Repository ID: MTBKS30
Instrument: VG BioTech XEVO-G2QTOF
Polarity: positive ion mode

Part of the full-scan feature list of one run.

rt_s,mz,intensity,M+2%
116,138.055,2.6e2,-
116,182.986,2.6e2,-
116,200.128,1.5e2,-
117,110.020,2.4e2,-
117,300.105,2.2e2,-
117,291.092,1.9e2,-
117,154.990,1.4e2,-
118,204.986,1.8e2,-
119,467.039,1.9e2,-
119,188.089,1.6e2,-
119,140.104,1.5e2,-
119,148.063,1.3e2,-
119,426.035,2.2e2,-
119,292.092,1.3e2,-
120,111.021,1.8e2,-
120,150.054,1.6e2,-
120,188.092,1.3e2,-
120,353.091,3.5e2,-
120,157.049,1.7e2,-
120,181.048,1.6e2,-
120,201.132,1.4e2,-
120,139.002,1.3e2,-
121,467.054,3.3e2,-
121,165.054,1.8e2,-
121,139.038,1.7e2,-
121,412.063,1.3e2,-
121,180.089,1.9e2,-
121,409.053,1.5e2,-
121,498.018,1.3e2,-
121,171.989,1.2e2,-
122,154.990,1.3e2,-
122,129.052,2.0e2,-
122,147.067,1.8e2,-
122,164.040,1.9e2,-
122,320.021,1.5e2,-
122,158.005,1.4e2,-
123,111.044,1.7e2,-
123,153.045,1.2e2,-
123,182.982,2.4e2,-
123,312.164,1.2e2,-
123,144.066,1.1e2,-
123,116.070,2.7e2,-
124,305.059,3.4e2,-
124,168.097,2.3e2,-
124,147.063,2.2e2,-
124,467.048,2.0e2,-
124,96.961,1.4e2,-
124,320.015,1.3e2,-
124,139.041,1.7e2,-
124,356.103,1.6e2,-
124,153.138,1.2e2,-
124,169.976,3.2e2,-
124,130.050,2.2e2,-
124,148.056,1.5e2,-
124,111.021,2.5e2,-
124,168.100,1.8e2,-
124,411.080,1.7e2,-
124,538.137,2.7e2,-
124,310.185,1.3e2,-
125,307.078,1.9e2,-
125,116.074,1.3e2,-
125,171.995,1.6e2,-
125,113.961,2.5e2,-
125,110.020,2.5e2,-
125,180.086,2.0e2,-
125,298.117,1.9e2,-
125,313.089,1.3e2,-
125,154.988,1.1e2,-
125,120.081,1.5e2,-
125,305.070,1.3e2,-
125,186.951,3.2e2,-
125,308.092,2.5e2,-
126,303.089,3.3e2,-
126,199.984,1.4e2,-
126,307.084,1.6e2,-
126,121.028,1.5e2,-
126,180.078,1.2e2,-
126,163.034,1.7e2,-
126,142.125,1.2e2,-
126,209.045,2.3e2,-
126,308.086,2.0e2,-
126,180.089,1.7e2,-
126,169.969,1.5e2,-
128,129.018,1.7e2,-
129,156.966,1.7e2,-
129,173.075,1.6e2,-
130,173.078,1.7e2,-
130,127.572,1.4e2,-
130,153.137,1.3e2,-
130,147.061,1.3e2,-
130,141.956,2.7e2,-
130,158.002,1.7e2,-
130,150.074,3.4e2,-
130,272.077,1.3e2,-
130,184.988,1.2e2,-
130,328.186,1.1e2,-
130,169.976,2.0e2,-
130,426.023,1.7e2,-
130,321.100,1.6e2,-
130,89.506,1.4e2,-
